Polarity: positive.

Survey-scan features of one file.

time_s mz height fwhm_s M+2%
160 252.075 1.2e1 4 -
161 217.108 4.2e1 2 -
161 100.509 1.1e1 9 -
163 186.958 3.4e1 29 -
163 202.109 2.9e1 3 -
163 422.159 2.6e1 3 -
165 158.005 1.1e1 11 -
165 251.074 1.1e1 2 -
166 112.961 1.7e1 4 -
166 156.971 1.1e1 4 -
167 169.985 1.4e1 7 -
168 231.971 1.1e1 4 -
169 156.964 9.9e0 4 -
170 143.958 1.0e1 4 -
171 169.978 1.4e1 5 -
172 203.143 4.8e1 3 -
173 233.153 3.5e1 3 -
173 159.029 2.3e1 9 -
173 145.931 1.3e1 4 -
175 363.160 1.3e1 3 -
175 159.966 1.1e1 7 -
175 112.960 1.1e1 3 -
175 111.020 3.2e1 19 -
175 145.935 1.9e1 4 -
175 360.214 1.3e1 3 -
176 114.973 2.1e1 7 -
177 112.020 1.0e1 6 -
178 117.939 1.6e1 16 -
178 143.962 1.2e1 9 -
178 116.073 1.0e1 3 -
179 111.985 1.5e1 13 -
180 186.957 3.4e1 5 -
181 112.963 1.0e1 5 -
182 241.888 1.1e1 5 -
183 169.984 1.2e1 3 -
184 126.963 1.2e1 3 -
185 115.964 1.5e1 6 -
185 112.016 1.5e1 7 -
186 206.045 1.5e1 4 -
187 450.156 2.7e1 6 -
187 182.979 1.1e1 7 -
188 110.016 1.1e1 7 -
188 116.069 1.1e1 6 -
188 229.159 4.6e1 8 -
188 111.021 3.3e1 12 -
188 100.511 1.3e1 7 -
189 158.004 1.5e1 7 -
190 141.964 4.7e1 7 -
190 186.960 4.1e1 13 -
191 111.985 2.1e1 6 -
191 156.966 1.2e1 15 -
193 130.062 1.0e1 4 -
193 146.062 3.4e1 4 -
193 886.212 1.6e1 2 -
193 155.000 1.3e1 5 -
194 165.057 1.9e1 4 -
195 353.092 2.6e1 3 -
195 420.141 2.5e1 3 -
195 207.069 1.9e1 3 -
195 249.081 2.4e1 5 -
195 112.017 1.1e1 4 -
196 177.058 1.1e1 3 -
196 117.938 1.1e1 4 -
196 112.959 1.3e1 3 -
197 562.257 3.6e1 3 -
198 743.196 1.3e1 4 -
198 946.258 1.1e1 3 -
198 114.977 1.0e1 5 -
199 112.961 1.0e1 6 -
200 159.963 1.0e1 8 -
201 115.968 1.4e1 4 -
201 100.511 1.4e1 2 -
202 758.208 1.8e1 5 -
202 112.017 1.3e1 6 -
202 757.215 4.1e1 3 -
202 222.121 2.1e1 5 -
202 205.093 1.1e1 6 -
203 732.176 1.2e1 2 -
203 145.092 1.3e1 4 -
204 190.054 1.1e1 4 -
204 568.105 1.6e1 2 -
205 111.983 1.8e1 10 -
205 158.006 1.3e1 5 -
207 141.965 4.1e1 5 -
208 145.936 1.7e1 14 -
208 147.047 1.8e1 5 -
208 115.965 1.6e1 10 -
209 111.020 3.2e1 21 -
209 159.962 1.3e1 4 -
209 139.023 1.0e1 3 -
210 316.223 1.3e1 4 -
210 186.958 3.3e1 15 -
210 279.139 2.1e1 3 -
211 112.014 1.5e1 2 -
211 154.992 1.8e1 4 -
212 100.507 1.0e1 11 -
212 169.981 1.0e1 4 -
212 143.965 1.0e1 5 -
213 145.934 1.8e1 4 -
213 159.971 1.0e1 4 -
213 111.984 1.6e1 6 -
213 110.018 1.5e1 3 -
213 112.958 1.5e1 4 -
214 186.961 3.8e1 4 -
214 127.078 1.5e1 5 -
214 141.963 4.9e1 9 -
214 117.092 1.8e1 2 -
214 114.973 1.5e1 7 -
215 743.201 4.5e1 2 -
216 295.135 2.4e1 4 -
217 327.199 1.6e1 4 -
217 338.550 2.9e1 4 -
217 925.142 2.3e1 3 -
217 544.028 1.0e1 4 -
218 680.070 4.2e1 3 -
218 634.067 5.1e1 4 -
218 681.077 3.7e1 3 -
219 495.303 2.5e1 6 -
219 130.161 1.9e1 4 -
220 128.954 5.1e1 22 -
220 111.987 1.6e1 5 -
220 112.017 1.5e1 17 -
221 727.209 3.0e1 3 -
221 349.263 1.4e1 8 -
221 209.154 2.1e1 3 -
222 467.124 2.7e1 4 -
222 115.968 1.8e1 10 -
223 401.160 3.9e1 4 -
223 145.931 1.4e1 8 -
223 169.983 1.2e1 5 -
223 401.165 4.6e1 5 -
223 773.221 3.9e1 3 -
224 655.190 2.3e1 4 -
224 171.994 1.5e1 11 -
224 159.964 1.5e1 5 -
224 110.020 1.4e1 3 -
225 437.198 2.0e1 4 -
226 186.958 3.6e1 10 -
226 156.968 1.0e1 4 -
227 409.183 2.4e1 2 -
227 110.017 1.2e1 9 -
228 407.170 1.3e1 5 -
228 744.217 2.2e1 3 -
229 924.637 2.3e1 5 -
229 1741.448 1.7e1 3 -
229 925.137 1.2e1 4 -
230 681.079 5.1e1 3 -
230 607.603 5.0e1 2 -
230 111.023 2.8e1 8 -
230 608.616 2.6e1 3 -
230 619.107 2.3e1 3 -
230 100.508 1.1e1 12 -
231 388.257 1.5e1 3 -
232 111.985 1.7e1 6 -
232 145.935 1.5e1 5 -
232 154.997 1.3e1 5 -
232 186.963 4.1e1 12 -
232 634.557 2.7e1 6 -
232 584.949 1.6e1 4 -
232 112.017 1.0e1 8 -
233 338.548 3.9e1 7 -
233 683.080 1.7e1 6 -
233 1217.236 2.0e1 5 -
234 1200.228 2.6e1 3 -
234 1185.257 1.9e1 4 -
234 592.114 4.1e1 3 -
234 1130.311 3.4e1 2 -
234 595.154 2.2e1 4 -
234 620.088 1.8e1 3 -
234 171.997 1.1e1 5 -
235 1182.226 3.8e1 2 -
235 1151.281 3.4e1 3 -
235 330.551 1.8e1 3 -
235 723.105 3.6e1 3 -
235 110.023 1.2e1 4 -
236 723.092 3.4e1 3 -
236 524.163 3.3e1 3 -
236 411.193 2.4e1 3 -
236 544.039 1.3e1 5 -
237 545.046 5.1e1 3 -
237 627.164 4.1e1 4 -
237 447.096 2.7e1 3 -
237 649.112 2.7e1 4 -
237 706.097 1.3e1 4 -
237 111.989 1.7e1 5 -
237 333.534 1.1e1 3 -
238 788.238 1.3e1 3 -
238 169.979 1.2e1 6 -
240 158.007 1.4e1 4 -
240 177.052 1.2e1 5 -
241 115.967 1.7e1 3 -
241 117.939 1.2e1 7 -
242 442.126 4.4e1 3 -
242 191.148 2.8e1 3 -
242 411.202 2.7e1 3 -
242 111.986 2.0e1 8 -
243 111.020 3.8e1 10 -
243 114.967 1.7e1 3 -
243 653.311 5.1e1 4 -
244 272.114 3.2e1 3 -
